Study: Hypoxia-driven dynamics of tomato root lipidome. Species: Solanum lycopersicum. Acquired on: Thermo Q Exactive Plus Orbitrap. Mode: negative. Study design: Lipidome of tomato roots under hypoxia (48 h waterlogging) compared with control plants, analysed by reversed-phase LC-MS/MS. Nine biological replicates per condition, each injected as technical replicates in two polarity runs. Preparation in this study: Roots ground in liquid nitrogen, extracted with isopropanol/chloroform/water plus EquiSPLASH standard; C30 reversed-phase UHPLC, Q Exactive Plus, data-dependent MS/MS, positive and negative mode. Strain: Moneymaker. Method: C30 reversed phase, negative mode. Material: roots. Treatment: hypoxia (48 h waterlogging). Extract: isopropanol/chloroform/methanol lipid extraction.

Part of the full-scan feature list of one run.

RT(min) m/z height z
15.21 735.519 8.6e5 1
15.35 728.524 1.1e7 1
15.40 702.509 5.8e5 1
15.43 740.524 1.1e6 1
15.48 132.922 3.5e6 -
15.54 799.558 6.0e5 1
15.64 804.577 4.8e6 1
15.74 132.922 2.8e6 -
15.74 587.469 8.5e5 1
15.82 116.920 1.3e6 -
15.85 433.369 1.8e7 1
15.85 547.362 2.6e6 1
15.88 830.592 2.9e6 1
15.96 113.988 6.5e5 -
16.07 115.919 1.5e7 -
16.07 144.922 1.0e7 1
16.07 116.927 9.2e6 1
16.07 132.922 5.2e6 -
16.07 100.932 3.9e6 -
16.07 116.920 1.7e6 1
16.07 212.910 1.6e6 -
16.07 117.935 1.1e6 -
16.07 145.922 1.1e6 1
16.07 117.927 1.0e6 1
16.07 258.901 8.9e5 -
16.07 156.980 7.9e5 -
16.07 113.925 6.5e5 -
16.09 133.922 5.7e5 -
16.20 116.920 7.1e5 -
16.23 716.524 2.3e6 1
16.28 830.592 4.4e6 1
16.37 132.922 2.4e6 -
16.43 818.592 2.0e6 1
16.45 742.540 5.9e5 1
16.48 117.935 1.0e6 -
16.48 623.505 9.7e5 1
16.56 134.893 9.5e5 -
16.59 258.901 1.9e6 -
16.59 117.935 1.1e6 -
16.59 200.858 9.6e5 -
16.72 132.922 5.0e6 -
16.72 113.925 7.0e5 -
16.86 742.540 5.1e6 1
16.86 956.676 7.2e5 1
16.99 117.935 1.0e6 -
17.02 113.925 7.1e5 -
17.04 730.540 7.8e5 1
17.04 118.923 6.0e5 -
17.07 117.935 1.2e6 -
17.34 115.919 1.6e7 -
17.34 132.922 5.4e6 1
17.34 116.920 1.9e6 -
17.34 133.922 6.6e5 -
17.34 114.933 5.4e5 -
17.37 100.932 4.4e6 -
17.37 814.561 1.2e6 1
17.37 113.925 7.7e5 -
17.37 117.918 5.5e5 -
17.42 118.923 6.9e5 -
17.47 134.894 5.6e5 -
17.53 144.922 1.1e7 -
17.53 117.927 1.1e6 -
17.61 142.928 5.5e5 -
17.63 212.910 2.2e6 -
17.63 113.925 7.2e5 -
17.71 118.923 6.5e5 -
17.80 768.556 8.6e5 1
17.80 113.925 6.8e5 -
17.98 832.608 1.3e6 1
18.12 132.922 5.5e6 -
18.12 113.925 8.3e5 -
18.14 158.975 1.9e7 1
18.14 159.975 2.1e6 -
18.14 258.901 2.0e6 -
18.14 134.893 1.3e6 -
18.14 117.935 1.2e6 -
18.14 200.858 1.1e6 -
18.14 156.980 9.1e5 1
18.14 860.648 8.7e5 1
18.14 101.932 5.6e5 -
18.30 134.894 7.0e5 -
18.30 840.577 6.4e5 1
18.33 932.676 9.6e5 1
18.44 113.925 7.1e5 -
18.47 132.922 5.2e6 -
18.47 117.935 1.2e6 -
18.49 461.401 5.4e5 1
18.52 118.923 6.1e5 -
18.63 858.624 9.5e5 1
18.71 118.923 5.8e5 -
18.90 765.529 1.3e6 1
18.90 117.935 1.2e6 -
18.92 651.536 8.0e6 1
18.92 132.922 5.1e6 -
18.92 113.925 7.3e5 -
18.97 134.893 6.6e5 -
19.08 132.922 4.7e6 -
19.11 842.637 6.5e5 1
19.11 134.894 5.4e5 -
19.24 770.571 3.1e6 1
19.38 113.925 7.3e5 -
19.38 118.923 6.8e5 -
19.46 117.935 1.2e6 -
19.46 118.923 6.1e5 -
19.49 132.922 4.9e6 -
19.49 222.878 5.4e5 -
19.57 766.582 6.3e5 1
19.57 698.595 5.9e5 1
19.67 842.592 2.2e6 1
19.89 113.925 6.3e5 -
19.94 117.935 1.1e6 -
20.05 132.922 4.8e6 1
20.05 113.925 6.7e5 -
20.08 117.935 1.1e6 -
20.16 796.587 1.4e6 1
20.26 226.978 6.4e5 -
20.40 784.587 1.3e6 1
20.48 117.935 1.2e6 -
20.48 113.925 6.8e5 -
20.51 682.600 1.4e6 1
20.51 750.587 1.2e6 1
20.51 543.479 8.0e5 1
20.51 796.577 7.0e5 1
20.56 158.975 1.7e7 -
20.56 132.922 5.0e6 -
20.56 116.920 1.5e6 -
20.61 888.679 1.1e6 1
20.83 856.608 9.5e5 1
20.91 113.988 7.3e5 -
20.96 886.655 1.4e6 1
21.15 113.925 5.6e5 -
21.20 117.935 1.5e6 -
21.23 116.927 1.2e7 -
21.23 132.922 5.9e6 -
21.23 145.923 1.5e6 -
21.23 117.927 1.4e6 -
21.23 258.901 1.0e6 -
21.23 113.925 8.4e5 -
21.23 134.893 7.0e5 -
21.23 118.923 6.9e5 -
21.23 117.918 5.3e5 -
21.28 810.602 8.1e5 1
21.31 113.988 7.4e5 -
21.44 870.668 8.5e5 1
21.47 557.494 3.9e6 1
21.55 798.603 5.0e6 1
21.68 696.616 5.4e5 1
21.71 132.922 5.4e6 -
21.71 116.920 1.8e6 -
21.71 258.901 9.7e5 -
21.71 113.925 8.6e5 -
21.71 118.923 6.8e5 -
21.71 134.894 6.4e5 -
21.71 200.858 5.4e5 -
21.79 226.978 7.1e5 1
21.89 870.624 1.1e6 1
21.97 116.920 1.1e6 -
21.97 726.626 7.9e5 1
21.97 794.614 6.2e5 1
22.29 369.219 1.9e6 -
22.29 339.233 1.8e6 1
22.31 117.935 9.5e5 -
22.39 116.920 1.0e6 -
22.42 824.618 1.3e6 1
22.45 571.510 1.7e6 1
22.65 158.974 1.7e7 -
22.65 132.922 5.7e6 -
22.65 100.932 4.0e6 -
22.65 812.618 3.0e6 1
22.65 117.935 1.4e6 -
22.65 216.853 1.0e6 -
22.65 258.901 9.4e5 -
22.76 113.988 7.5e5 -
22.82 113.925 7.6e5 -
22.82 134.893 6.2e5 -
22.84 710.631 2.4e6 1
22.84 778.618 1.0e6 1
22.84 824.608 6.1e5 1
23.03 226.978 6.7e5 1
23.06 100.932 3.2e6 -
23.06 116.920 1.9e6 -
23.08 117.935 1.2e6 -
23.14 914.686 1.1e6 1
23.22 113.988 7.3e5 -
23.25 132.922 2.8e6 -
23.43 132.922 3.7e6 -
23.43 113.925 5.4e5 -
23.58 858.655 1.3e6 1
23.61 857.652 2.2e6 -
23.69 831.636 7.8e5 1
23.72 826.633 4.7e6 1
23.78 113.988 5.9e5 -
23.81 339.233 1.8e6 1
23.84 100.932 2.3e6 -
23.84 117.935 7.9e5 -
23.89 158.974 1.1e7 -
23.89 115.919 9.5e6 1
23.89 116.927 6.2e6 -
23.89 132.922 3.1e6 -
23.89 369.218 2.1e6 -
23.89 159.975 1.2e6 -
23.92 116.920 1.1e6 1
23.92 724.647 5.7e5 1
23.97 156.980 5.7e5 1
24.00 144.922 5.6e6 -
24.00 113.988 7.6e5 -
24.00 117.927 7.3e5 1
24.00 145.923 6.8e5 1
24.02 212.910 1.4e6 -
24.02 226.978 9.7e5 1
24.21 871.667 8.7e5 1
24.25 857.652 1.8e6 1
24.25 845.652 8.0e5 1
24.37 132.922 2.0e6 -
24.40 158.974 7.7e6 1
24.40 115.919 5.8e6 -
24.40 113.988 7.7e5 -
24.43 116.927 4.3e6 -
24.43 144.922 3.4e6 -
24.43 100.932 1.5e6 -
24.43 212.910 7.5e5 -
24.43 117.935 5.6e5 -
24.45 132.922 2.1e6 -
24.54 840.649 1.7e6 1
24.56 369.219 2.3e6 1
24.56 339.233 2.1e6 1
24.62 871.667 5.5e5 1
24.64 149.936 1.0e6 -
24.64 159.975 8.8e5 -
24.64 116.920 6.9e5 -
24.64 226.978 5.9e5 1
24.76 859.667 2.5e6 1
24.89 132.922 2.1e6 -
24.89 159.975 8.2e5 -
24.92 113.988 8.5e5 -
24.92 613.557 8.4e5 1
24.97 226.978 1.1e6 1
25.00 115.919 5.8e6 1
25.00 116.927 4.2e6 -
25.00 144.922 3.5e6 -
25.00 132.922 2.0e6 -
25.00 100.932 1.5e6 -
25.00 212.910 1.2e6 -
25.00 116.920 7.0e5 -
25.00 117.935 5.8e5 -
25.03 158.974 6.9e6 -
25.19 873.683 8.5e5 1
25.19 885.683 6.5e5 1
25.20 854.665 1.3e6 1
25.23 113.988 5.7e5 -
25.28 665.588 1.2e6 1
25.36 113.988 8.4e5 -
25.41 132.922 1.7e6 -
25.50 627.572 1.1e6 1
25.50 248.960 7.5e5 -
25.52 226.978 1.2e6 1
25.52 212.910 1.0e6 -
25.87 248.960 3.4e6 1
25.96 887.699 5.4e5 1
25.98 641.588 4.4e6 1
26.06 132.922 1.5e6 -
26.39 655.604 9.4e5 1
26.39 113.988 7.3e5 -
26.50 248.960 7.9e6 1
26.50 551.199 1.2e6 1
26.50 197.963 8.0e5 -
26.50 180.972 7.7e5 -
26.74 132.922 1.2e6 -
26.80 669.620 1.6e6 1
26.91 226.978 1.6e6 1
26.99 220.877 5.5e5 -
27.01 197.963 1.0e6 1
27.04 248.960 9.3e6 1
27.04 551.199 1.2e6 1
27.04 222.878 7.7e5 -
27.04 180.972 7.3e5 -
27.12 941.745 1.2e6 1
27.12 683.635 7.6e5 1
27.37 113.988 7.2e5 -
27.42 226.978 1.6e6 1
27.45 697.651 1.7e6 1
27.47 955.761 7.6e5 1
27.58 943.761 7.1e5 1
27.72 711.667 7.9e5 1
27.80 969.777 9.6e5 1
27.99 725.682 1.2e6 1
28.18 971.792 7.9e5 1
28.23 739.698 7.0e5 1
28.26 113.988 6.9e5 -
28.40 113.988 7.2e5 -
28.48 753.714 7.6e5 1
28.59 249.964 5.9e5 -
28.80 113.988 7.3e5 -
28.88 248.960 1.4e7 -
28.88 154.973 6.1e5 -
29.07 795.760 1.1e6 1
29.15 197.963 1.5e6 1
29.15 271.016 9.7e5 -
29.24 290.866 5.6e5 -
29.32 113.988 7.1e5 -
29.45 823.792 1.1e6 1
29.67 113.988 7.0e5 -
29.78 851.823 3.7e6 1
29.86 212.849 7.5e5 -
30.10 113.988 7.2e5 -
30.24 369.218 1.1e7 -
30.24 415.224 9.8e5 -
30.37 370.222 2.6e6 -
30.56 197.807 5.7e6 -
30.56 199.804 2.8e6 -
30.56 201.801 5.9e5 -
30.59 113.988 7.3e5 -
30.67 195.810 4.7e6 1
30.67 179.840 5.5e5 -
30.83 113.988 7.5e5 -
31.10 275.824 6.3e5 -
31.15 273.827 6.7e5 -
31.18 339.233 4.8e6 -
31.18 383.259 1.1e6 -
31.45 340.236 1.2e6 -
31.45 113.988 8.5e5 -
31.91 226.978 3.5e6 -
31.91 116.927 1.9e6 -
32.02 144.922 1.2e6 -
32.07 112.984 3.8e7 -
32.40 113.988 8.9e5 -
32.53 113.988 8.9e5 -
32.94 113.988 9.6e5 -
33.04 113.988 9.0e5 -
33.21 113.988 9.4e5 -
33.37 113.988 9.4e5 -
33.96 112.984 4.4e7 -
34.18 113.988 1.0e6 -
34.45 113.988 9.3e5 -
34.83 113.988 1.0e6 -
35.77 113.988 1.1e6 -
35.77 437.206 1.0e6 -
37.32 112.984 4.5e7 -
37.67 552.202 5.9e5 -
38.32 551.199 2.2e6 -
38.34 231.931 1.4e6 -
38.34 113.988 1.1e6 -
38.34 112.981 1.0e6 -
38.34 235.926 7.1e5 -
38.37 132.922 1.2e6 -
38.37 236.930 8.5e5 1
38.37 233.930 6.9e5 -
38.37 234.929 6.2e5 -
38.37 230.931 5.9e5 -
38.40 180.972 2.3e6 -
38.40 316.948 8.5e5 -
38.43 100.932 2.9e6 -
38.43 128.958 1.1e6 -
38.43 113.925 5.6e5 -
38.45 142.928 8.5e5 -
38.45 117.918 7.3e5 -
38.48 160.917 1.3e6 -
38.48 221.878 8.1e5 -
38.48 190.888 7.0e5 -
38.51 117.935 2.3e6 -
38.51 222.878 1.9e6 1
38.51 220.877 1.4e6 -
38.51 219.878 1.3e6 -
38.51 216.879 1.1e6 -
38.51 100.925 8.9e5 1
38.51 336.856 8.3e5 1
38.51 224.880 8.0e5 -
38.51 218.877 7.5e5 -
38.53 100.932 7.6e6 -
38.53 113.925 1.5e6 -
38.53 118.926 7.3e5 -
38.56 116.920 3.6e6 -
38.56 259.901 1.1e6 -
38.56 146.922 9.5e5 -
38.56 101.932 8.9e5 1
38.56 130.928 5.9e5 -
38.59 149.936 2.6e6 -
38.59 142.928 1.1e6 -
38.59 117.918 9.3e5 -
38.59 274.896 6.0e5 -
38.72 113.925 1.5e6 -
38.77 146.922 6.9e5 -
38.82 117.935 1.5e6 -
38.90 117.935 1.2e6 -
39.06 116.920 2.4e6 -
39.06 117.935 1.1e6 -
39.22 100.932 5.1e6 -
39.25 142.928 9.2e5 -
39.27 116.920 2.5e6 -
39.38 146.922 6.1e5 -
39.41 100.932 5.3e6 -
39.41 116.920 2.9e6 -
39.41 142.928 9.1e5 -
39.41 117.918 6.4e5 -
39.46 113.925 9.8e5 -
39.51 117.918 6.7e5 -
39.54 116.920 2.5e6 -
39.56 146.922 5.6e5 -
39.66 117.935 1.0e6 -
39.68 100.932 5.1e6 -
